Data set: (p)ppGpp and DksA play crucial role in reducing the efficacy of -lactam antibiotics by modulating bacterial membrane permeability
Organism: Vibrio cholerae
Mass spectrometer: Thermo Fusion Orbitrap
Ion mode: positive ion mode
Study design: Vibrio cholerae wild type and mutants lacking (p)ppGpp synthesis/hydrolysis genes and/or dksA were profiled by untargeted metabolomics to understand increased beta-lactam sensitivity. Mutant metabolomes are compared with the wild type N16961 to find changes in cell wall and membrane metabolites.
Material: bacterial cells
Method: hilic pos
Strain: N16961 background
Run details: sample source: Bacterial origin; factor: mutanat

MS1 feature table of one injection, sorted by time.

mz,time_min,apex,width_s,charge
348.177,5.95,2.7e4,11,-
198.160,5.95,2.0e4,9,-
299.100,5.95,2.0e4,11,-
245.150,5.95,1.7e4,9,-
405.198,5.95,1.3e4,7,-
269.161,5.95,1.3e4,7,-
218.114,5.95,1.3e4,7,-
337.056,5.95,1.3e4,9,-
191.102,5.95,1.2e4,11,-
174.128,5.95,9.7e3,122,-
356.122,5.95,9.2e3,21,-
244.202,5.95,9.1e3,9,-
212.139,5.95,8.8e3,11,-
229.118,5.95,7.4e3,7,-
355.011,5.98,5.9e4,9,-
194.967,5.98,5.4e4,7,-
248.896,5.98,5.2e4,7,-
318.166,5.98,4.1e4,14,-
139.098,5.98,3.8e4,9,-
357.008,5.98,3.7e4,9,-
232.923,5.98,3.7e4,7,-
344.091,5.98,3.1e4,7,-
322.829,5.98,2.6e4,7,-
359.007,5.98,2.3e4,7,-
235.144,5.98,2.2e4,7,-
375.188,5.98,2.0e4,11,-
246.181,5.98,2.0e4,7,-
284.873,5.98,1.9e4,7,-
392.967,5.98,1.7e4,7,-
757.439,5.98,1.5e4,9,-
190.107,5.98,1.2e4,16,-
366.114,5.98,1.0e4,16,-
806.078,5.98,1.0e4,9,-
446.225,5.98,8.5e3,11,-
164.093,5.98,6.9e3,14,-
85.076,5.98,6.2e3,7,-
427.378,5.98,5.1e3,25,-
259.165,6.01,6.6e4,9,-
768.122,6.01,5.8e4,7,1
771.400,6.01,3.5e4,7,-
923.461,6.01,3.2e4,9,2
199.157,6.01,2.1e4,7,-
236.149,6.01,1.6e4,11,-
117.102,6.01,1.6e4,14,-
397.306,6.01,1.4e4,7,-
115.087,6.01,1.1e4,9,-
71.086,6.01,9.7e3,61,-
312.192,6.01,9.1e3,9,-
417.198,6.01,8.7e3,7,-
340.187,6.01,8.0e3,11,-
276.108,6.03,6.0e4,7,-
635.991,6.03,4.2e4,7,-
193.082,6.03,3.6e4,7,-
386.186,6.03,3.4e4,7,-
380.112,6.03,3.4e4,5,-
220.082,6.03,3.1e4,11,-
620.017,6.03,2.1e4,7,-
923.211,6.03,2.0e4,7,2
362.138,6.03,1.9e4,7,-
206.102,6.03,1.7e4,7,-
215.139,6.03,1.6e4,7,-
357.117,6.03,1.6e4,7,-
358.197,6.03,1.6e4,14,-
172.097,6.03,1.2e4,16,-
361.172,6.03,1.1e4,12,-
141.164,6.03,9.5e3,78,-
757.265,6.06,7.4e4,9,1
285.085,6.06,4.2e4,7,-
193.118,6.06,4.2e4,5,-
286.080,6.06,3.9e4,9,-
681.892,6.06,3.7e4,7,2
313.091,6.06,3.3e4,12,-
430.277,6.06,3.0e4,7,-
327.107,6.06,2.5e4,7,-
258.038,6.06,2.4e4,11,-
242.054,6.06,2.4e4,7,-
423.235,6.06,2.0e4,12,-
192.159,6.06,1.5e4,11,-
398.204,6.06,1.5e4,9,-
314.146,6.06,1.4e4,7,-
169.134,6.06,1.2e4,30,-
203.139,6.06,1.1e4,11,-
331.161,6.06,1.0e4,14,-
418.193,6.06,1.0e4,9,-
308.091,6.09,7.6e4,7,-
457.112,6.09,5.8e4,11,-
686.228,6.09,4.7e4,7,-
375.115,6.09,4.2e4,7,-
750.376,6.09,4.0e4,5,-
614.387,6.09,3.5e4,7,-
545.235,6.09,3.5e4,7,-
283.213,6.09,3.5e4,11,-
258.145,6.09,2.6e4,11,-
288.155,6.09,2.4e4,12,-
227.034,6.09,1.8e4,9,-
712.244,6.09,1.8e4,7,-
879.472,6.09,1.5e4,7,-
271.131,6.09,1.4e4,66,-
346.161,6.09,1.3e4,12,-
290.135,6.09,1.2e4,7,-
495.068,6.09,6.0e3,9,-
187.108,6.12,6.8e4,9,-
231.097,6.12,6.3e4,7,-
584.089,6.12,5.9e4,7,1
148.038,6.12,5.7e4,7,-
339.239,6.12,5.3e4,9,1
131.034,6.12,5.2e4,7,-
226.082,6.12,4.4e4,7,-
298.115,6.12,4.0e4,7,-
148.042,6.12,3.8e4,7,-
284.134,6.12,3.7e4,9,-
344.182,6.12,3.4e4,9,-
180.077,6.12,3.3e4,12,-
331.180,6.12,3.0e4,9,-
157.061,6.12,3.0e4,9,-
300.059,6.12,3.0e4,5,-
85.029,6.12,3.0e4,7,-
315.109,6.12,2.8e4,11,-
340.091,6.12,2.8e4,7,-
376.102,6.12,2.6e4,19,-
132.077,6.12,2.3e4,5,-
146.081,6.12,2.3e4,9,-
766.183,6.12,2.1e4,7,-
316.150,6.12,1.9e4,12,-
354.177,6.12,1.8e4,7,-
257.053,6.12,1.7e4,11,-
422.036,6.12,1.7e4,11,-
384.188,6.12,1.7e4,18,-
242.186,6.12,1.6e4,11,-
332.145,6.12,1.5e4,9,-
213.098,6.12,1.2e4,7,-
320.145,6.12,8.6e3,9,-
728.227,6.15,7.6e4,9,1
162.076,6.15,5.5e4,9,-
472.096,6.15,5.3e4,5,-
134.045,6.15,4.9e4,9,-
194.102,6.15,3.5e4,19,-
130.086,6.15,3.5e4,7,-
677.841,6.15,3.4e4,7,2
405.010,6.15,3.2e4,11,-
808.357,6.15,3.2e4,9,-
74.060,6.15,3.1e4,12,-
369.213,6.15,2.9e4,7,-
162.112,6.15,2.6e4,11,-
314.075,6.15,2.5e4,5,-
293.150,6.15,1.8e4,7,-
233.113,6.15,1.8e4,12,-
304.150,6.15,1.8e4,21,-
338.255,6.15,1.5e4,9,-
262.103,6.15,1.5e4,9,-
285.098,6.15,1.3e4,12,-
302.135,6.15,1.2e4,14,-
273.048,6.18,7.2e4,7,-
288.167,6.18,6.8e4,7,-
213.123,6.18,6.6e4,18,1
253.130,6.18,6.1e4,14,-
730.243,6.18,5.0e4,7,-
386.026,6.18,4.4e4,9,-
331.054,6.18,4.4e4,7,-
270.145,6.18,4.3e4,7,-
345.250,6.18,3.8e4,7,-
343.124,6.18,3.7e4,7,-
509.237,6.18,3.5e4,5,-
230.150,6.18,3.1e4,9,-
315.059,6.18,2.8e4,7,-
378.080,6.18,2.8e4,7,-
620.100,6.18,2.7e4,9,-
358.270,6.18,2.6e4,7,-
274.140,6.18,1.6e4,12,-
284.160,6.18,1.5e4,11,-
266.088,6.18,1.5e4,7,-
315.166,6.18,1.2e4,7,-
144.066,6.18,1.1e4,14,-
474.292,6.18,1.1e4,14,-
288.203,6.21,7.1e4,5,-
285.119,6.21,6.7e4,7,-
219.098,6.21,6.4e4,9,-
716.263,6.21,4.9e4,5,-
246.145,6.21,4.4e4,7,-
129.066,6.21,3.8e4,7,-
410.169,6.21,3.5e4,5,-
621.842,6.21,3.2e4,9,2
640.045,6.21,3.2e4,9,-
245.186,6.21,2.1e4,7,-
362.999,6.21,2.0e4,11,-
306.130,6.21,1.8e4,7,-
210.977,6.21,1.6e4,7,-
89.107,6.21,1.6e4,16,-
246.917,6.21,1.5e4,11,-
331.045,6.21,1.5e4,9,-
349.068,6.21,1.2e4,9,-
427.095,6.21,1.1e4,7,-
370.052,6.21,1.1e4,7,-
342.070,6.21,1.0e4,7,-
205.082,6.21,9.3e3,11,-
306.938,6.24,6.9e4,9,-
515.319,6.24,6.2e4,7,-
231.026,6.24,5.4e4,11,-
302.207,6.24,4.9e4,5,-
424.292,6.24,4.0e4,9,-
97.029,6.24,3.5e4,12,-
253.008,6.24,3.1e4,9,-
248.933,6.24,3.0e4,11,-
536.957,6.24,3.0e4,7,-
290.964,6.24,2.8e4,9,-
664.231,6.24,2.5e4,7,-
195.005,6.24,2.5e4,9,-
186.076,6.24,2.5e4,9,-
478.952,6.24,2.4e4,7,-
336.140,6.24,2.2e4,7,-
248.053,6.24,2.1e4,9,-
359.240,6.24,1.8e4,14,-
710.352,6.24,1.6e4,7,-
138.055,6.24,1.5e4,11,-
349.054,6.24,1.2e4,7,-
437.216,6.27,7.1e4,7,-
213.016,6.27,4.4e4,9,-
150.112,6.27,4.4e4,11,-
336.195,6.27,4.0e4,9,-
360.069,6.27,3.0e4,9,-
312.192,6.27,2.8e4,9,-
487.324,6.27,2.0e4,7,-
292.114,6.27,1.5e4,12,-
173.128,6.27,1.3e4,9,-
248.032,6.27,1.1e4,27,-
277.265,6.27,1.1e4,188,-
362.015,6.30,7.0e4,9,-
244.129,6.30,5.3e4,7,-
112.051,6.30,4.4e4,11,-
86.060,6.30,4.3e4,7,-
529.012,6.30,4.3e4,7,-
180.087,6.30,4.1e4,18,-
116.011,6.30,3.9e4,11,-
320.975,6.30,3.6e4,18,-
566.968,6.30,3.4e4,7,-
231.097,6.30,2.9e4,7,-
145.050,6.30,2.2e4,9,-
329.004,6.30,2.1e4,9,-
403.230,6.30,2.1e4,14,-
428.037,6.30,2.0e4,28,-
346.041,6.30,1.5e4,7,-
203.139,6.30,1.4e4,12,-
491.056,6.30,1.3e4,14,-
229.011,6.30,1.2e4,9,-
246.037,6.30,9.2e3,11,-
574.912,6.30,8.5e3,18,-
336.949,6.33,7.6e4,19,-
106.050,6.33,7.1e4,9,-
338.148,6.33,4.9e4,7,-
596.979,6.33,4.7e4,11,-
584.089,6.33,4.6e4,9,-
273.037,6.33,4.5e4,7,-
393.091,6.33,3.8e4,7,-
226.155,6.33,3.2e4,7,-
402.021,6.33,3.1e4,9,-
366.080,6.33,3.1e4,7,-
624.095,6.33,2.6e4,5,-
256.166,6.33,2.6e4,9,-
355.234,6.33,2.4e4,7,-
503.056,6.33,2.3e4,9,-
408.090,6.33,2.1e4,11,-
223.083,6.33,2.0e4,12,-
428.072,6.33,2.0e4,7,-
219.005,6.33,2.0e4,7,-
237.016,6.33,1.9e4,7,-
581.005,6.33,1.9e4,11,-
301.151,6.33,1.5e4,11,-
433.051,6.33,1.3e4,12,-
291.048,6.33,1.3e4,12,-
412.933,6.33,1.2e4,9,-
423.090,6.33,1.2e4,9,-
338.947,6.33,9.8e3,25,-
128.071,6.33,9.7e3,37,-
510.910,6.33,9.6e3,9,-
517.013,6.33,9.6e3,9,-
410.276,6.33,8.0e3,7,-
589.034,6.33,7.0e3,14,-
158.081,6.33,6.7e3,14,-
434.968,6.33,6.4e3,9,-
144.982,6.36,7.5e4,9,-
607.922,6.36,7.0e4,7,-
175.108,6.36,7.0e4,9,-
626.943,6.36,6.8e4,9,1
611.943,6.36,6.7e4,7,-
607.949,6.36,5.7e4,7,1
603.928,6.36,5.2e4,11,1
227.139,6.36,4.8e4,7,-
476.979,6.36,4.1e4,11,1
600.310,6.36,3.9e4,7,2
146.980,6.36,3.7e4,9,-
602.944,6.36,3.6e4,7,-
291.907,6.36,3.5e4,11,-
529.890,6.36,3.4e4,7,-
258.110,6.36,3.4e4,9,-
645.938,6.36,3.2e4,12,-
460.252,6.36,3.0e4,7,-
585.917,6.36,2.9e4,7,-
543.049,6.36,2.9e4,9,-
174.087,6.36,2.9e4,27,-
311.208,6.36,2.7e4,11,-
582.939,6.36,2.6e4,12,-
561.917,6.36,2.2e4,7,-
603.153,6.36,2.0e4,7,-
87.055,6.36,1.9e4,7,-
253.951,6.36,1.9e4,9,-
234.957,6.36,1.9e4,9,-
457.984,6.36,1.6e4,18,-
663.949,6.36,1.6e4,11,-
260.197,6.36,1.6e4,14,-
397.963,6.36,1.5e4,14,-
551.304,6.36,1.5e4,5,-
263.160,6.36,1.5e4,12,-
256.177,6.36,1.3e4,7,-
487.219,6.36,1.3e4,21,-
152.057,6.36,1.2e4,12,-
230.114,6.36,1.2e4,12,-
193.930,6.36,1.2e4,9,-
644.954,6.36,1.2e4,18,-
651.115,6.36,1.1e4,9,-
484.038,6.36,1.0e4,7,-
200.032,6.36,9.1e3,16,-
157.975,6.36,8.1e3,11,-
621.938,6.36,8.0e3,14,-
241.011,6.36,6.7e3,7,-
498.075,6.39,4.8e4,7,-
552.005,6.39,3.1e4,7,-
357.286,6.39,2.8e4,9,-
260.053,6.39,2.7e4,14,-
774.079,6.39,2.6e4,7,-
539.115,6.39,2.0e4,7,-
351.059,6.39,1.9e4,7,-
205.118,6.39,1.4e4,7,-
297.217,6.39,1.3e4,28,-
389.240,6.39,1.1e4,11,-
115.087,6.39,6.5e3,9,-
474.268,6.39,5.8e3,9,-
291.975,6.42,5.0e4,9,-
168.077,6.42,4.0e4,11,-
375.235,6.42,3.3e4,7,-
343.127,6.42,2.9e4,7,-
416.958,6.42,2.3e4,11,-
108.056,6.42,2.3e4,19,-
389.214,6.42,2.1e4,7,-
276.001,6.42,2.0e4,9,-
389.952,6.42,1.8e4,9,-
671.852,6.42,1.6e4,7,-
487.929,6.42,1.5e4,7,-
259.021,6.42,1.1e4,16,-
347.229,6.42,1.1e4,12,-
471.955,6.42,1.1e4,7,-
276.048,6.42,9.4e3,7,-
747.958,6.42,7.2e3,7,-
548.866,6.42,6.5e3,7,-
291.130,6.45,7.6e4,5,-
110.071,6.45,6.1e4,11,-
375.224,6.45,5.0e4,11,-
373.978,6.45,1.1e4,7,-
139.050,6.45,7.4e3,32,-
222.113,6.45,5.7e3,33,-
111.055,6.48,7.5e4,23,-
103.075,6.48,6.6e4,95,-
434.926,6.48,6.2e4,19,-
117.091,6.48,5.9e4,207,-
279.159,6.48,5.1e4,88,-
525.260,6.48,4.2e4,5,2
484.202,6.48,3.7e4,9,-
441.111,6.48,3.6e4,7,-
408.806,6.48,3.4e4,12,-
266.106,6.48,3.3e4,7,-
418.952,6.48,3.2e4,18,-
570.859,6.48,2.6e4,11,-
272.873,6.48,2.5e4,12,-
490.809,6.48,2.4e4,14,-
472.882,6.48,1.8e4,14,-
85.101,6.48,1.8e4,85,-
554.885,6.48,1.7e4,14,-
636.108,6.48,1.7e4,7,-
417.198,6.48,1.6e4,7,-
652.862,6.48,1.5e4,11,-
107.070,6.48,1.4e4,39,-
79.021,6.48,1.1e4,48,-
668.836,6.48,1.1e4,16,-
432.245,6.48,1.0e4,7,-
101.060,6.48,1.0e4,46,-
139.148,6.48,9.9e3,51,-
610.184,6.48,9.2e3,46,-
290.964,6.48,8.1e3,18,-
436.924,6.48,7.8e3,12,-
169.097,6.48,6.4e3,39,-
151.097,6.48,6.4e3,42,-
139.123,6.48,6.2e3,11,-
294.855,6.51,7.1e4,23,-
544.738,6.51,4.2e4,12,-
528.764,6.51,3.6e4,14,-
279.272,6.51,3.2e4,119,-
176.894,6.51,3.2e4,21,-
506.783,6.51,3.1e4,12,-
358.980,6.51,2.5e4,21,-
278.881,6.51,2.4e4,18,-
456.908,6.51,2.2e4,12,-
